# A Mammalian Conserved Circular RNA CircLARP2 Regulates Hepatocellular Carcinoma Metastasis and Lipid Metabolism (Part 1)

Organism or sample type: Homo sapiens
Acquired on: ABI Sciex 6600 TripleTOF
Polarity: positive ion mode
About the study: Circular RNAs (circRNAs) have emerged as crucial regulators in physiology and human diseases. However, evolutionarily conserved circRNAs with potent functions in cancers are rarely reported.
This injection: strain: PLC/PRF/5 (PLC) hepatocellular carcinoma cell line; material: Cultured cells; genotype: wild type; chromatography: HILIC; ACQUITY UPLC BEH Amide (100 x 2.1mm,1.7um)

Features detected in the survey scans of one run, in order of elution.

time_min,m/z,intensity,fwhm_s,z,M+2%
0.77,146.059,5.1e3,26,-,-
0.77,289.293,4.5e3,10,-,-
0.77,74.023,3.3e3,3,-,-
0.77,321.316,3.1e3,6,-,-
0.77,189.120,2.6e3,6,-,-
0.79,353.272,4.5e3,6,-,-
0.80,171.136,7.4e3,3,-,-
0.80,257.220,5.2e3,3,-,-
0.80,314.216,2.6e3,6,-,-
0.80,174.054,2.4e3,6,-,-
0.81,104.069,6.9e3,5,-,-
0.81,315.107,4.2e3,4,-,-
0.81,347.226,4.2e3,3,-,-
0.81,390.359,2.9e3,10,-,-
0.81,398.433,2.5e3,5,-,-
0.81,308.222,2.4e3,6,-,-
0.81,165.112,2.2e3,10,-,-
0.82,132.043,6.3e3,16,-,-
0.82,125.069,4.9e3,11,-,-
0.82,88.075,2.6e3,14,-,-
0.83,175.085,1.3e4,20,1,-
0.83,84.044,6.4e3,12,-,-
0.83,306.261,3.3e3,11,-,-
0.84,209.138,7.9e3,14,-,-
0.84,86.059,4.5e3,7,-,-
0.84,344.313,2.9e3,5,-,-
0.85,304.311,1.3e4,7,-,-
0.85,231.122,5.3e3,10,-,-
0.85,311.230,4.0e3,5,-,-
0.85,288.253,2.8e3,14,-,-
0.85,142.124,2.6e3,6,-,-
0.85,706.538,2.3e3,7,-,-
0.87,221.091,5.8e3,14,1,-
0.87,100.075,3.9e3,17,-,-
0.87,358.243,2.5e3,7,-,-
0.88,150.054,7.5e3,10,1,-
0.88,296.255,3.0e3,7,-,-
0.88,306.266,2.8e3,11,-,-
0.88,336.326,2.3e3,3,-,-
0.88,109.100,2.2e3,5,-,-
0.89,286.309,7.3e3,19,1,-
0.89,279.158,3.6e3,19,-,-
0.89,201.161,3.6e3,7,-,-
0.89,233.149,3.0e3,13,-,-
0.89,108.054,2.6e3,17,-,-
0.89,339.290,2.6e3,17,-,-
0.90,63.997,9.8e3,7,-,-
0.90,90.054,7.3e3,6,-,-
0.90,345.232,3.0e3,8,-,-
0.92,320.306,2.9e3,4,-,-
0.92,340.354,2.4e3,5,-,-
0.92,61.010,2.2e3,5,-,-
0.93,296.259,3.2e3,14,-,-
0.94,231.097,4.9e3,11,1,-
0.94,277.280,2.7e3,7,-,-
0.96,72.044,5.5e3,7,-,-
0.96,390.350,3.6e3,3,-,-
0.96,381.300,2.9e3,7,-,-
0.96,158.079,2.5e3,13,-,-
0.96,253.080,2.4e3,7,-,-
0.96,267.177,2.4e3,5,-,-
0.97,96.044,8.6e3,7,-,-
0.97,339.346,7.1e3,8,-,-
0.97,151.098,4.9e3,5,-,-
0.97,241.084,3.2e3,4,-,-
0.97,675.543,2.8e3,5,-,-
0.97,259.282,2.5e3,8,-,-
0.98,265.069,4.3e3,6,-,-
0.98,174.075,3.4e3,5,-,-
0.99,106.028,8.3e3,9,-,-
0.99,151.095,7.7e3,13,-,-
0.99,312.329,2.8e3,7,-,-
0.99,329.116,2.6e3,5,-,-
0.99,230.092,2.5e3,5,-,-
1.00,122.680,1.2e4,9,-,-
1.00,217.103,1.0e4,11,-,-
1.00,244.091,9.0e3,10,-,-
1.00,256.175,4.7e3,17,-,-
1.00,306.259,2.2e3,9,-,-
1.01,122.678,1.4e4,7,-,-
1.01,357.357,4.2e3,5,-,-
1.01,245.101,3.5e3,5,-,-
1.01,260.257,2.5e3,6,-,-
1.02,78.034,1.9e4,8,-,-
1.02,363.329,6.5e3,7,-,-
1.02,704.574,6.2e3,84,-,-
1.02,105.044,4.9e3,9,-,-
1.02,147.076,3.6e3,8,-,-
1.02,381.306,3.4e3,5,-,-
1.02,258.108,2.6e3,4,-,-
1.02,260.110,2.5e3,7,-,-
1.02,339.285,2.3e3,7,-,-
1.03,177.112,7.6e3,24,-,-
1.03,184.133,7.3e3,10,-,-
1.03,257.100,6.4e3,7,-,-
1.03,89.059,5.0e3,5,-,-
1.03,207.122,3.8e3,27,-,-
1.03,262.131,3.3e3,5,-,-
1.03,242.284,3.1e3,5,-,-
1.03,279.162,2.7e3,3,-,-
